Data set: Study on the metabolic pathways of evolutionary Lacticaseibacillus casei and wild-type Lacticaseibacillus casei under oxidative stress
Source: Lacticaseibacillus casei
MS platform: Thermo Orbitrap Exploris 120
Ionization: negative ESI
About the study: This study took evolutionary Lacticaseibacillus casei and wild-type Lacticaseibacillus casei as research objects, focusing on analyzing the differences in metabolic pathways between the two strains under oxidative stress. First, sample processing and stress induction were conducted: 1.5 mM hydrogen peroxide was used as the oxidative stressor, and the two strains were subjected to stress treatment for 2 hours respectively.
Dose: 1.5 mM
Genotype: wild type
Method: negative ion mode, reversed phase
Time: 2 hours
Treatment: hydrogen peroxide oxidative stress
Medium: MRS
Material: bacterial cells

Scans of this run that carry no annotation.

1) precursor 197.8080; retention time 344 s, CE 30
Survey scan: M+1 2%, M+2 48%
mz:197.8081 height:100,
mz:162.8392 height:76,
mz:160.8423 height:27

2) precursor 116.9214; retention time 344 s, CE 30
mz:99.9258 height:100,
mz:73.0296 height:28

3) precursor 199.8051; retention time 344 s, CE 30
mz:199.8051 height:100,
mz:162.8392 height:52,
mz:164.8362 height:49

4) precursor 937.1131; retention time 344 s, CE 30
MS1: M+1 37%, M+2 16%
mz:100.9336 height:100,
mz:144.9235 height:28

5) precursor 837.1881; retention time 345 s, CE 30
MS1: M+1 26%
mz:631.1323 height:100,
mz:611.1267 height:84,
mz:531.1050 height:83,
mz:571.1133 height:80,
mz:551.1069 height:77,
mz:255.2334 height:71,
mz:491.0880 height:71,
mz:241.0124 height:70,
mz:511.0938 height:63,
mz:281.2497 height:56,
mz:256.2367 height:52,
mz:282.2529 height:49,
mz:116.9289 height:47,
mz:431.0694 height:45,
mz:471.0811 height:45,
mz:152.9960 height:42,
mz:591.1145 height:40,
mz:451.0745 height:39,
mz:651.1426 height:32,
mz:391.2316 height:32,
mz:241.2171 height:22,
mz:392.2261 height:21

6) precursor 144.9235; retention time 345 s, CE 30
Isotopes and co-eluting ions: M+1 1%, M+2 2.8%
mz:100.9336 height:100

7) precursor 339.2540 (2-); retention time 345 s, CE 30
mz:339.2528 height:100,
mz:277.2173 height:88,
mz:295.2279 height:48,
mz:199.8510 height:5

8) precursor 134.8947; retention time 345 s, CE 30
mz:134.8946 height:100,
mz:117.9182 height:1

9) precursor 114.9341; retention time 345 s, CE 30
mz:114.9340 height:100,
mz:99.9258 height:3,
mz:97.9312 height:3

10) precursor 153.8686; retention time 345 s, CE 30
mz:153.8686 height:100,
mz:153.0195 height:1,
mz:154.0141 height:1

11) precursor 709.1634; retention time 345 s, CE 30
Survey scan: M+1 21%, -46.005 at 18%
mz:241.2174 height:100,
mz:255.2332 height:93,
mz:242.2206 height:84,
mz:256.2360 height:77,
mz:152.9957 height:21,
mz:463.0945 height:18,
mz:443.0880 height:17,
mz:423.0817 height:14,
mz:523.1142 height:14,
mz:662.6063 height:14,
mz:454.4251 height:13,
mz:116.9283 height:12,
mz:227.2019 height:12,
mz:78.9592 height:10,
mz:403.0786 height:10,
mz:365.3749 height:8,
mz:283.2646 height:8,
mz:483.1083 height:8,
mz:243.2237 height:8,
mz:383.0704 height:7,
mz:663.6209 height:7,
mz:228.2036 height:7

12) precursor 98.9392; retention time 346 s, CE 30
mz:98.9391 height:100,
mz:55.0189 height:1,
mz:71.0138 height:1

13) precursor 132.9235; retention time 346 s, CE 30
mz:115.9207 height:100,
mz:132.9234 height:35,
mz:100.9336 height:24

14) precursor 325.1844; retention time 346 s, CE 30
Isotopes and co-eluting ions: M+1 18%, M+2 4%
mz:325.1838 height:100,
mz:116.9283 height:1

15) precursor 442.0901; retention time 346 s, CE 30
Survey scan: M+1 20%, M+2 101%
mz:160.8421 height:100,
mz:442.0900 height:72,
mz:407.1184 height:5,
mz:226.9464 height:3

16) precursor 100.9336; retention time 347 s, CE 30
mz:100.9336 height:100,
mz:99.9256 height:1

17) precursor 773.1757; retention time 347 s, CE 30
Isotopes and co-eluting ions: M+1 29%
mz:281.2487 height:100,
mz:279.2329 height:35,
mz:116.9285 height:33,
mz:282.2525 height:16,
mz:280.2357 height:16,
mz:283.2640 height:11,
mz:152.9961 height:9,
mz:567.1175 height:8,
mz:507.0969 height:7,
mz:255.2309 height:7,
mz:467.0895 height:5,
mz:527.1060 height:4,
mz:487.0938 height:4,
mz:447.0826 height:4,
mz:547.1111 height:4,
mz:587.1293 height:3

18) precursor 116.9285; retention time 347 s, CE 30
mz:116.9286 height:100,
mz:99.9258 height:2

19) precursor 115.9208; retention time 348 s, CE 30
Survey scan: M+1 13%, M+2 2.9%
mz:115.9207 height:100,
mz:99.9258 height:5

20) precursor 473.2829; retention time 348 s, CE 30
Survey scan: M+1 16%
mz:473.2824 height:100,
mz:162.8391 height:1,
mz:278.2219 height:1,
mz:160.8420 height:1,
mz:277.2177 height:1

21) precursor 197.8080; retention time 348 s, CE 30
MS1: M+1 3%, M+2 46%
mz:197.8080 height:100,
mz:162.8392 height:74,
mz:160.8422 height:30

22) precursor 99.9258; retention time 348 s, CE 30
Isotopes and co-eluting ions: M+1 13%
mz:99.9258 height:100,
mz:83.9310 height:4

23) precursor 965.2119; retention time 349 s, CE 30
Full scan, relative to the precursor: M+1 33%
mz:619.1133 height:100,
mz:599.1050 height:78,
mz:639.1235 height:75,
mz:659.1251 height:74,
mz:579.0992 height:69,
mz:679.1317 height:66,
mz:739.1521 height:64,
mz:719.1459 height:61,
mz:559.0950 height:56,
mz:519.0809 height:43,
mz:539.0876 height:39,
mz:699.1401 height:33,
mz:116.9288 height:27,
mz:759.1564 height:27,
mz:499.0736 height:21,
mz:479.0657 height:16,
mz:255.2305 height:11,
mz:600.1152 height:11,
mz:634.7803 height:10,
mz:442.9406 height:10,
mz:100.9337 height:9,
mz:248.9824 height:8

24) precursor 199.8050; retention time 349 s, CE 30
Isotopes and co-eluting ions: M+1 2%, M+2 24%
mz:199.8050 height:100,
mz:162.8392 height:53,
mz:164.8362 height:47

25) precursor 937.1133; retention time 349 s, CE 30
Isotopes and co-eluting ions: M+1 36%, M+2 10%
mz:100.9336 height:100,
mz:144.9235 height:28,
mz:116.9287 height:4

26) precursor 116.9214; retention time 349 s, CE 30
mz:99.9258 height:100,
mz:73.0294 height:33

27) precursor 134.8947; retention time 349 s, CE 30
mz:134.8946 height:100,
mz:117.9177 height:1

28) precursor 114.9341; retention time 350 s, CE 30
mz:114.9341 height:100,
mz:99.9258 height:2,
mz:97.9313 height:2

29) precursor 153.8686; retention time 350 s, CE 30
mz:153.8686 height:100,
mz:153.0184 height:1

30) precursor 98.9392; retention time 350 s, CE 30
mz:98.9391 height:100,
mz:55.0189 height:1,
mz:71.0139 height:1

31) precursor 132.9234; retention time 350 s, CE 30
mz:115.9207 height:100,
mz:132.9234 height:32,
mz:100.9336 height:25

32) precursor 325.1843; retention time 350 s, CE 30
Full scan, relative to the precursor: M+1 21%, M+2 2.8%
mz:325.1838 height:100,
mz:116.9283 height:1

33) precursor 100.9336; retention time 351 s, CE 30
mz:100.9336 height:100,
mz:99.9260 height:1

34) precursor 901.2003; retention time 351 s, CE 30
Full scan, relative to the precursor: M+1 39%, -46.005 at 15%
mz:116.9286 height:100,
mz:555.1006 height:78,
mz:575.1077 height:76,
mz:595.1101 height:66,
mz:615.1198 height:60,
mz:535.0973 height:57,
mz:655.1288 height:51,
mz:515.0883 height:50,
mz:675.1335 height:44,
mz:695.1447 height:43,
mz:635.1238 height:37,
mz:495.0827 height:29,
mz:152.9957 height:25,
mz:281.2501 height:20,
mz:279.2352 height:18,
mz:438.4103 height:14,
mz:219.0324 height:14,
mz:764.8224 height:13,
mz:226.9618 height:13

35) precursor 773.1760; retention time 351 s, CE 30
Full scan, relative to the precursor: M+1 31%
mz:281.2486 height:100,
mz:279.2330 height:31,
mz:116.9286 height:30,
mz:282.2524 height:18,
mz:280.2367 height:15,
mz:283.2640 height:13,
mz:152.9962 height:9,
mz:255.2326 height:7,
mz:567.1225 height:3,
mz:487.0922 height:3

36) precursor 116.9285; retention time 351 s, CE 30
mz:116.9286 height:100,
mz:99.9259 height:2

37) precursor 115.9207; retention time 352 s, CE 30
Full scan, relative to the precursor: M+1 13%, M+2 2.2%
mz:115.9207 height:100,
mz:99.9258 height:4

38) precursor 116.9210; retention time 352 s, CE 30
mz:99.9258 height:100,
mz:73.0294 height:33

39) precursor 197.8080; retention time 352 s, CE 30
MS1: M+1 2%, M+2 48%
mz:197.8080 height:100,
mz:162.8392 height:73,
mz:160.8422 height:27

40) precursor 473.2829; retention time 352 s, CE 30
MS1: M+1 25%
mz:473.2826 height:100,
mz:52.5877 height:5,
mz:325.1852 height:1,
mz:226.9397 height:1

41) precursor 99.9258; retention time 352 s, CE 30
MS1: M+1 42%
mz:99.9258 height:100,
mz:83.9311 height:2,
mz:57.9121 height:1,
mz:68.0977 height:1,
mz:73.0293 height:1

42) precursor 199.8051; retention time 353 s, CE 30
mz:199.8050 height:100,
mz:162.8392 height:55,
mz:164.8362 height:48

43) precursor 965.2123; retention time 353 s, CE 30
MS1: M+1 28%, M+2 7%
mz:639.1270 height:100,
mz:599.1088 height:93,
mz:579.1025 height:89,
mz:659.1294 height:87,
mz:619.1147 height:78,
mz:679.1307 height:73,
mz:116.9288 height:73,
mz:559.0945 height:58,
mz:699.1369 height:54,
mz:739.1514 height:53,
mz:519.0787 height:40,
mz:539.0911 height:37,
mz:719.1396 height:37,
mz:759.1547 height:26,
mz:877.2026 height:22,
mz:352.8704 height:20,
mz:541.3533 height:19,
mz:499.0739 height:19,
mz:639.2399 height:18,
mz:210.0662 height:18,
mz:462.8484 height:18,
mz:196.9189 height:17

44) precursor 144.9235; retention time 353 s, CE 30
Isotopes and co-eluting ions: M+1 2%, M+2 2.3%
mz:100.9336 height:100

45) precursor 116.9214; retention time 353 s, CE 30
mz:99.9258 height:100,
mz:73.0294 height:28

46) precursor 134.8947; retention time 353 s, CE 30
mz:134.8946 height:100,
mz:117.9183 height:1

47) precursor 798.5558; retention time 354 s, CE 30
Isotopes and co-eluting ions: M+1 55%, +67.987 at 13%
mz:116.9285 height:100,
mz:99.9259 height:3

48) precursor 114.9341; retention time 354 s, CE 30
mz:114.9341 height:100,
mz:99.9258 height:3,
mz:97.9314 height:2,
mz:71.0138 height:1

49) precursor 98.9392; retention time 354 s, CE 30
mz:98.9391 height:100,
mz:55.0189 height:1,
mz:71.0138 height:1

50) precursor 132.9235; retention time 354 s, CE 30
mz:115.9207 height:100,
mz:132.9234 height:32,
mz:100.9336 height:25

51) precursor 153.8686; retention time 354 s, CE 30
mz:153.8686 height:100,
mz:65.9408 height:1

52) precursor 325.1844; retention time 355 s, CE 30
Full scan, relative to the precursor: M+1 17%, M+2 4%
mz:325.1840 height:100,
mz:325.2849 height:1,
mz:325.0822 height:1,
mz:325.1051 height:1

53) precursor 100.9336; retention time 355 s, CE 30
mz:100.9336 height:100,
mz:99.9257 height:1

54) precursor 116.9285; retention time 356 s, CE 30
mz:116.9286 height:100,
mz:99.9258 height:2,
mz:73.0295 height:1

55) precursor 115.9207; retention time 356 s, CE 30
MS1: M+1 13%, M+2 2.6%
mz:115.9207 height:100,
mz:99.9258 height:4

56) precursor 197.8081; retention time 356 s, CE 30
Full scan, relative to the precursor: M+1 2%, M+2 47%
mz:197.8080 height:100,
mz:162.8392 height:73,
mz:160.8422 height:28

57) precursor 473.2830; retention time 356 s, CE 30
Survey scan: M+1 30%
mz:473.2824 height:100,
mz:325.1835 height:1,
mz:457.2543 height:1,
mz:226.9532 height:1

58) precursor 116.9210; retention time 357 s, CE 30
mz:99.9258 height:100,
mz:73.0296 height:32

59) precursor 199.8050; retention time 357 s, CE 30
mz:199.8050 height:100,
mz:162.8392 height:52,
mz:164.8362 height:47

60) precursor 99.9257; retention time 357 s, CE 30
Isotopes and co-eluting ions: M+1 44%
mz:99.9258 height:100,
mz:83.9312 height:3
